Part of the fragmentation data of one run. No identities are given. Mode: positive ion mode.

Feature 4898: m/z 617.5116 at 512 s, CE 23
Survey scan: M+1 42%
361.271 ... 1
617.511 ... 100

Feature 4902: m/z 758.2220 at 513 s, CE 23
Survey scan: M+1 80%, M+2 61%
149.045 ... 8
167.055 ... 10
184.073 ... 89
221.084 ... 12
225.043 ... 11
239.095 ... 20
281.051 ... 29
295.103 ... 6
299.062 ... 100
341.018 ... 11
355.070 ... 43
359.028 ... 37
369.123 ... 4
415.037 ... 39
429.089 ... 61
484.372 ... 4
503.107 ... 53
758.223 ... 7

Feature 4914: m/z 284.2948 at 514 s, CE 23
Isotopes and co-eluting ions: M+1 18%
284.295 ... 100

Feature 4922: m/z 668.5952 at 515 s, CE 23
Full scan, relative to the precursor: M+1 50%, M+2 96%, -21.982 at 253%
668.594 ... 100

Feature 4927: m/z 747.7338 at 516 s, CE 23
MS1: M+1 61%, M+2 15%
102.128 ... 2
184.073 ... 100
185.077 ... 10
202.089 ... 3
385.273 ... 2
606.553 ... 6
617.509 ... 2

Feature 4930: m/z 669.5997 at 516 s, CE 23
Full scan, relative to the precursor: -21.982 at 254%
668.594 ... 2
669.598 ... 100

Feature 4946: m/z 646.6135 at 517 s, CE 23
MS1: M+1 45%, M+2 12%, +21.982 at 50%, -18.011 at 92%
263.256 ... 81
299.036 ... 37
318.792 ... 44
364.775 ... 36
384.017 ... 38
630.607 ... 100
633.934 ... 37

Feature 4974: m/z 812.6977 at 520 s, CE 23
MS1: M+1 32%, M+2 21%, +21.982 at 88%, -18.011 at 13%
184.073 ... 100
264.268 ... 7
265.272 ... 4
615.626 ... 4
633.636 ... 7
795.688 ... 7

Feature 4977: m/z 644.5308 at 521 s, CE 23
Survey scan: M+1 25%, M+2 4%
202.066 ... 1
216.042 ... 1
325.299 ... 1
466.806 ... 1
607.103 ... 1
644.531 ... 100

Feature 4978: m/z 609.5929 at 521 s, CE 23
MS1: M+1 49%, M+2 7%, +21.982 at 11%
167.055 ... 4
221.084 ... 7
239.096 ... 13
281.051 ... 3
296.293 ... 4
299.062 ... 14
355.070 ... 100
371.101 ... 4
373.082 ... 3
400.985 ... 3
415.037 ... 9
418.996 ... 3
466.766 ... 3
469.094 ... 2
489.057 ... 4
539.804 ... 3
553.333 ... 4
577.125 ... 3

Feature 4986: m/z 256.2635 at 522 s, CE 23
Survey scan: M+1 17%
256.186 ... 1
256.263 ... 100

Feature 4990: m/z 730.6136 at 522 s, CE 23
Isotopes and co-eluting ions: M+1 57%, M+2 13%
93.031 ... 4
106.976 ... 4
162.204 ... 5
184.073 ... 100
225.943 ... 4
240.136 ... 5
339.289 ... 8
493.035 ... 4
514.274 ... 4
520.548 ... 5

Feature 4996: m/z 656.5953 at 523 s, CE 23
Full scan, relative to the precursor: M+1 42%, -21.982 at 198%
101.102 ... 1
656.595 ... 100

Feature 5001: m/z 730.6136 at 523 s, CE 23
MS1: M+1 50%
86.097 ... 3
117.918 ... 4
184.073 ... 100
185.076 ... 5
189.223 ... 3
203.760 ... 3
218.898 ... 3
250.834 ... 4
663.185 ... 3
676.826 ... 3

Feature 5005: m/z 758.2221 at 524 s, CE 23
184.073 ... 100
221.085 ... 9
225.043 ... 4
239.095 ... 8
281.052 ... 16
295.104 ... 5
299.062 ... 39
339.290 ... 15
341.019 ... 6
355.070 ... 13
359.029 ... 13
364.262 ... 6
367.320 ... 20
392.293 ... 6
395.352 ... 19
415.036 ... 18
429.089 ... 22
503.107 ... 23

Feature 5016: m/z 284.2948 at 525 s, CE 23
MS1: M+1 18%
284.295 ... 100

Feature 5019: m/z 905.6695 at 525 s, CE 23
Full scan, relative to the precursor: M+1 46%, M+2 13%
654.615 ... 6
778.608 ... 49
779.614 ... 4
837.682 ... 100
838.689 ... 7

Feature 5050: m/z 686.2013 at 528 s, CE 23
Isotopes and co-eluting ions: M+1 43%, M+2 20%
202.066 ... 9
221.085 ... 12
225.043 ... 9
239.095 ... 11
355.070 ... 29
356.071 ... 18
357.067 ... 33
359.029 ... 18
360.031 ... 12
361.027 ... 18
429.089 ... 48
430.088 ... 38
431.087 ... 100
643.587 ... 8
649.631 ... 9
667.642 ... 55
668.646 ... 15
686.201 ... 17

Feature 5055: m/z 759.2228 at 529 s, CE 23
167.056 ... 3
184.073 ... 100
185.076 ... 7
239.096 ... 3
281.052 ... 7
282.052 ... 3
299.062 ... 16
300.062 ... 10
355.072 ... 4
356.072 ... 7
359.030 ... 4
360.029 ... 5
415.037 ... 7
416.037 ... 7
429.089 ... 7
430.090 ... 9
503.107 ... 5
504.108 ... 9

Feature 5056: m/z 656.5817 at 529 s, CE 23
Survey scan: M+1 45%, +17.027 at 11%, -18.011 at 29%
88.112 ... 7
89.064 ... 6
113.943 ... 6
128.890 ... 7
149.081 ... 6
164.089 ... 6
164.851 ... 7
202.066 ... 16
208.192 ... 7
219.090 ... 7
265.272 ... 8
315.999 ... 6
504.838 ... 8
511.811 ... 7
638.638 ... 17
656.591 ... 100

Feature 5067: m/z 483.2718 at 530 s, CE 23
133.086 ... 62
360.653 ... 44
399.179 ... 71
427.270 ... 48
467.359 ... 100

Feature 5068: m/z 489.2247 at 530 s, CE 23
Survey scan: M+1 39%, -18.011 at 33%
68.977 ... 1
134.098 ... 2
157.974 ... 2
178.097 ... 2
181.910 ... 2
192.999 ... 2
202.089 ... 3
212.853 ... 2
335.374 ... 2
377.189 ... 2
433.249 ... 4
466.272 ... 2
489.225 ... 100

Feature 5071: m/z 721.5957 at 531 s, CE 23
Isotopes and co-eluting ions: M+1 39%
184.074 ... 2
721.594 ... 100

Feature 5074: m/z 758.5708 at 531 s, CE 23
167.055 ... 4
184.073 ... 100
221.084 ... 7
225.043 ... 4
239.095 ... 9
281.051 ... 14
299.062 ... 50
300.062 ... 7
341.018 ... 5
355.070 ... 18
356.071 ... 4
359.029 ... 18
415.036 ... 16
429.088 ... 22
430.089 ... 5
503.107 ... 21
504.108 ... 6
758.568 ... 24

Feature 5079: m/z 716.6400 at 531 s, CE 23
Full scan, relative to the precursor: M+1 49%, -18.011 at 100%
99.128 ... 26
131.143 ... 27
184.074 ... 93
202.089 ... 54
315.796 ... 27
341.305 ... 100
403.973 ... 24
415.342 ... 33
542.596 ... 30
664.423 ... 32
674.554 ... 27
681.601 ... 79

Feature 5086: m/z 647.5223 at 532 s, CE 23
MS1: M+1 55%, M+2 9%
264.268 ... 2
647.521 ... 100

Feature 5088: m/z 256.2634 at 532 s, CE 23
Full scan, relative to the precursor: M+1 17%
256.263 ... 100

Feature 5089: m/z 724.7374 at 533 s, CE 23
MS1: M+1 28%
91.018 ... 64
111.870 ... 63
171.855 ... 56
202.089 ... 100
279.069 ... 69
285.885 ... 59
320.719 ... 57
322.855 ... 70
333.370 ... 63
366.815 ... 71
585.039 ... 65

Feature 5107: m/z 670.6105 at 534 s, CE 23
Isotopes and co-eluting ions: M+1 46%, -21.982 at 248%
670.610 ... 100

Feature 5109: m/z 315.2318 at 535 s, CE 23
59.985 ... 86
74.932 ... 100
245.970 ... 86

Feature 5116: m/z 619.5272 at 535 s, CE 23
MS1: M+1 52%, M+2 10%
619.528 ... 100

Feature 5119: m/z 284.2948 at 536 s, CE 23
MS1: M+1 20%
284.295 ... 100

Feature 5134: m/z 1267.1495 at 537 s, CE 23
619.528 ... 3
670.610 ... 100
671.615 ... 5

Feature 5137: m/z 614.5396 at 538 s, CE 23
135.043 ... 48
265.272 ... 100
397.331 ... 92
425.362 ... 59
453.394 ... 93
576.453 ... 49

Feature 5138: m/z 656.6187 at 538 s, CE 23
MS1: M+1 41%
96.047 ... 28
148.007 ... 28
202.089 ... 34
327.255 ... 28
587.489 ... 32
607.858 ... 39
656.623 ... 100

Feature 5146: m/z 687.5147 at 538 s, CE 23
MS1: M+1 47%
90.977 ... 6
127.876 ... 2
221.085 ... 3
260.247 ... 2
264.268 ... 5
335.255 ... 4
356.070 ... 4
357.069 ... 8
358.067 ... 3
360.028 ... 5
361.026 ... 7
429.088 ... 4
430.090 ... 7
431.086 ... 17
432.086 ... 14
619.527 ... 100
620.530 ... 3
687.514 ... 27

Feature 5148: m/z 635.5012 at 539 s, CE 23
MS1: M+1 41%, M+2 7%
89.897 ... 17
140.861 ... 17
169.043 ... 16
267.113 ... 15
287.190 ... 17
308.344 ... 15
323.227 ... 18
341.236 ... 25
635.494 ... 100

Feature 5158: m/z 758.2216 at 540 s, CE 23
102.128 ... 4
149.045 ... 4
184.073 ... 100
221.085 ... 10
225.043 ... 5
239.095 ... 10
281.051 ... 18
295.103 ... 5
299.061 ... 47
299.082 ... 3
341.018 ... 4
355.070 ... 22
359.028 ... 17
415.036 ... 21
429.088 ... 30
503.107 ... 27
696.607 ... 3
758.222 ... 3

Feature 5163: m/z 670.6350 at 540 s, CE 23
102.128 ... 61
425.362 ... 50
453.395 ... 67
481.425 ... 100
509.455 ... 50

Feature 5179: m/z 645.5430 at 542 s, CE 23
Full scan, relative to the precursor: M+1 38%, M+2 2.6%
645.542 ... 100

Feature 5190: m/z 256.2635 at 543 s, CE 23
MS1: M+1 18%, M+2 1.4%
256.186 ... 1
256.263 ... 100

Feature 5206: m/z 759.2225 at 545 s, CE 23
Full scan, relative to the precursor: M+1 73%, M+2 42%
184.073 ... 100
202.077 ... 8
221.085 ... 4
239.095 ... 4
281.051 ... 10
282.053 ... 7
299.062 ... 22
300.062 ... 12
355.070 ... 6
356.071 ... 7
359.029 ... 8
360.029 ... 5
415.037 ... 7
416.038 ... 9
429.088 ... 15
430.089 ... 15
503.108 ... 7
504.108 ... 11

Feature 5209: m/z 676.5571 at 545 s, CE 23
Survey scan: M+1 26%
110.146 ... 1
184.074 ... 1
202.078 ... 3
217.888 ... 1
259.115 ... 1
262.253 ... 1
328.303 ... 1
591.455 ... 1
658.635 ... 2
676.557 ... 100

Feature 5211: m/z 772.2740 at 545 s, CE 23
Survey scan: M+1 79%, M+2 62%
84.948 ... 5
149.045 ... 19
167.056 ... 11
184.073 ... 75
202.078 ... 19
221.084 ... 74
225.042 ... 30
239.095 ... 91
281.052 ... 18
295.103 ... 100
299.062 ... 22
313.114 ... 8
338.801 ... 5
355.071 ... 8
369.122 ... 84
443.141 ... 7
523.851 ... 6
747.443 ... 5

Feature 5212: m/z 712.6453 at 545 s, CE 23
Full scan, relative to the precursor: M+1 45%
85.933 ... 20
146.058 ... 19
198.983 ... 19
202.078 ... 100
482.280 ... 20
673.836 ... 20
712.638 ... 55

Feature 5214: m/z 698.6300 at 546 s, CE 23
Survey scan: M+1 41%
102.128 ... 23
178.086 ... 3
202.078 ... 12
221.084 ... 8
225.042 ... 5
239.095 ... 7
295.103 ... 8
296.103 ... 3
369.122 ... 7
698.625 ... 100

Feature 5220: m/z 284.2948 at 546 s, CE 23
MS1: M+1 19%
202.077 ... 1
284.295 ... 100

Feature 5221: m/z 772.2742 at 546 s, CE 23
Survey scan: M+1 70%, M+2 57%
149.045 ... 11
167.055 ... 9
184.073 ... 100
202.078 ... 17
221.084 ... 49
222.085 ... 20
225.043 ... 15
239.095 ... 67
240.096 ... 23
281.052 ... 6
295.103 ... 45
296.103 ... 27
299.062 ... 21
300.063 ... 5
313.113 ... 9
369.122 ... 41
370.122 ... 32
637.078 ... 5

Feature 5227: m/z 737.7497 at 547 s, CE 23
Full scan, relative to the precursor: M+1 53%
81.916 ... 20
119.129 ... 20
202.078 ... 100
361.169 ... 22

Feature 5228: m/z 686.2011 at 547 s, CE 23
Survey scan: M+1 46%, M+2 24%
73.047 ... 7
202.078 ... 22
221.084 ... 13
239.095 ... 9
299.061 ... 9
342.019 ... 8
343.016 ... 7
355.070 ... 34
356.069 ... 23
357.068 ... 40
359.028 ... 29
360.030 ... 15
361.026 ... 24
429.088 ... 45
430.089 ... 44
431.087 ... 100
643.585 ... 9
686.202 ... 18

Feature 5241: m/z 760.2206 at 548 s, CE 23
184.073 ... 100
202.078 ... 3
299.062 ... 5
300.063 ... 2
301.058 ... 3
430.089 ... 2
431.088 ... 3
505.104 ... 3

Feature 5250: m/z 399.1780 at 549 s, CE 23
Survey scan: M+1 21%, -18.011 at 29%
80.884 ... 1
116.107 ... 1
127.112 ... 1
134.117 ... 2
156.147 ... 1
202.078 ... 2
264.227 ... 1
380.352 ... 1
381.355 ... 2
399.177 ... 100

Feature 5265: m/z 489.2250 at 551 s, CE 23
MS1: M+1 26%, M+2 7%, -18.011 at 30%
59.066 ... 2
116.116 ... 2
141.076 ... 2
202.077 ... 6
245.093 ... 2
275.930 ... 2
377.189 ... 4
420.201 ... 2
433.251 ... 4
451.193 ... 2
489.225 ... 100

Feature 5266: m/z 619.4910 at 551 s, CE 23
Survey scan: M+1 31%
154.836 ... 1
170.064 ... 1
202.077 ... 6
223.171 ... 1
250.253 ... 3
264.269 ... 3
265.271 ... 2
382.840 ... 1
387.840 ... 1
448.113 ... 1
515.070 ... 1
619.485 ... 100

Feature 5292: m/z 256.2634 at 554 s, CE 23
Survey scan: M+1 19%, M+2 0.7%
256.263 ... 100

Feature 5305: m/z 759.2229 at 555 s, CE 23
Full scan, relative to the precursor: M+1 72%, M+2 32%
184.073 ... 100
202.077 ... 11
221.085 ... 4
239.095 ... 7
281.051 ... 8
282.052 ... 6
299.061 ... 30
300.062 ... 16
355.069 ... 11
356.071 ... 8
359.029 ... 7
360.030 ... 4
415.037 ... 11
416.038 ... 11
429.089 ... 11
430.089 ... 15
503.106 ... 10
504.108 ... 15

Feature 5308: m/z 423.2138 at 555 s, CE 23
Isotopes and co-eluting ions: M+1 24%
59.090 ... 2
85.878 ... 1
174.174 ... 2
194.782 ... 2
202.078 ... 9
215.953 ... 2
247.281 ... 2
309.266 ... 2
423.214 ... 100

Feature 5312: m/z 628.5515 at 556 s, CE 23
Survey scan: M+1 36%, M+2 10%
67.022 ... 21
75.952 ... 22
202.078 ... 100
247.052 ... 20
360.382 ... 23
517.348 ... 23
566.036 ... 25

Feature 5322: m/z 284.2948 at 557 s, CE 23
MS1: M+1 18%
202.078 ... 1
284.294 ... 100

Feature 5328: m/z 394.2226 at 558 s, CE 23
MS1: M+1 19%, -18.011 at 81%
62.089 ... 17
91.911 ... 17
112.030 ... 20
202.077 ... 100
202.222 ... 18
203.081 ... 26
301.721 ... 18
352.338 ... 18
353.047 ... 20
360.143 ... 21
362.924 ... 19

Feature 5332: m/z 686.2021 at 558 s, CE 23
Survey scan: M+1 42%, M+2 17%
73.046 ... 9
202.077 ... 24
221.084 ... 7
225.043 ... 9
239.095 ... 12
299.061 ... 7
342.018 ... 7
355.070 ... 34
356.070 ... 20
357.068 ... 34
359.028 ... 30
360.030 ... 14
361.026 ... 28
429.088 ... 51
430.089 ... 34
431.086 ... 100
643.583 ... 7
686.201 ... 10

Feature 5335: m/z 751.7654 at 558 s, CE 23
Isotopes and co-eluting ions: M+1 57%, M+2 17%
88.112 ... 58
107.129 ... 22
190.791 ... 22
201.039 ... 24
202.078 ... 100
211.777 ... 23
255.134 ... 20
264.269 ... 27
402.360 ... 22
524.051 ... 24
602.738 ... 22
627.533 ... 22
632.632 ... 52
642.796 ... 24
673.138 ... 27

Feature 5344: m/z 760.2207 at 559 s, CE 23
184.073 ... 100
202.078 ... 3
299.062 ... 6
301.060 ... 3
359.028 ... 3
431.085 ... 3
505.107 ... 4
698.620 ... 4

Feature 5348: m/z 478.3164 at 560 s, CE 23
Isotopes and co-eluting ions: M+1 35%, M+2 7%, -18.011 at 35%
59.014 ... 17
88.781 ... 18
121.729 ... 18
192.046 ... 19
202.078 ... 100
324.482 ... 19

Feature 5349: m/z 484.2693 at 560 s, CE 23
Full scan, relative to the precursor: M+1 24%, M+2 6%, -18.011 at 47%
89.060 ... 12
196.045 ... 8
202.078 ... 34
203.081 ... 9
210.921 ... 7
234.198 ... 9
299.167 ... 10
327.201 ... 8
355.794 ... 9
399.178 ... 15
467.356 ... 17
484.275 ... 100

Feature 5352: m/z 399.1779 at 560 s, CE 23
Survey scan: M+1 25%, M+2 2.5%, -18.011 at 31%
57.070 ... 1
116.107 ... 2
134.118 ... 2
202.078 ... 2
380.353 ... 1
381.355 ... 1
399.178 ... 100

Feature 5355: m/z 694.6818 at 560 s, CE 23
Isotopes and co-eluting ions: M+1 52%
182.960 ... 17
202.078 ... 100
264.269 ... 99
290.787 ... 17
312.159 ... 16
436.138 ... 16
531.859 ... 18
536.854 ... 18
632.635 ... 54
677.673 ... 17

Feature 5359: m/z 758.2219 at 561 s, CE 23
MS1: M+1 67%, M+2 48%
149.045 ... 10
167.056 ... 8
184.073 ... 100
202.078 ... 17
221.084 ... 13
225.043 ... 9
239.094 ... 16
281.051 ... 26
295.103 ... 5
299.062 ... 92
341.019 ... 7
355.070 ... 33
359.028 ... 31
415.036 ... 35
429.089 ... 50
503.107 ... 48
672.627 ... 20
673.631 ... 10

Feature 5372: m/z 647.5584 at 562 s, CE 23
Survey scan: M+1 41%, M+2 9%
202.078 ... 1
647.560 ... 100

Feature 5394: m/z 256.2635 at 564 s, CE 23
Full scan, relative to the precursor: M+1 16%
256.263 ... 100

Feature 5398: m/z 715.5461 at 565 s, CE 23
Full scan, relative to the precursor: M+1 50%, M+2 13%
90.977 ... 4
202.078 ... 5
329.244 ... 4
363.289 ... 4
647.559 ... 100
648.562 ... 4
715.547 ... 26

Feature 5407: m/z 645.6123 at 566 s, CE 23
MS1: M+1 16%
87.123 ... 22
98.870 ... 21
202.078 ... 100
425.920 ... 23
610.575 ... 33

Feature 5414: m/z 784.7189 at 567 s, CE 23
85.101 ... 5
102.128 ... 100
184.073 ... 55
202.077 ... 20
207.999 ... 11
217.853 ... 4
351.898 ... 4
363.289 ... 5
426.706 ... 4
511.239 ... 5
559.918 ... 4
589.621 ... 4
648.561 ... 10
716.545 ... 6

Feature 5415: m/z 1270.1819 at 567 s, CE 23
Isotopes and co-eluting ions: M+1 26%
162.880 ... 22
202.078 ... 100
292.959 ... 23
301.673 ... 21
342.312 ... 24
608.570 ... 67
609.570 ... 67
610.575 ... 37
647.560 ... 43
719.740 ... 22

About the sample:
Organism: Homo sapiens
Instrument: Thermo Orbitrap Exploris 240
Sample: material: cultured fibroblast cells; treatment: mock infection; strain: HFF-hTERT fibroblasts; time: 48 hours post infection; chromatography: Reversed phase; Phenomenex Kinetex C18 (100 x 2.1mm,2.6um)
Project: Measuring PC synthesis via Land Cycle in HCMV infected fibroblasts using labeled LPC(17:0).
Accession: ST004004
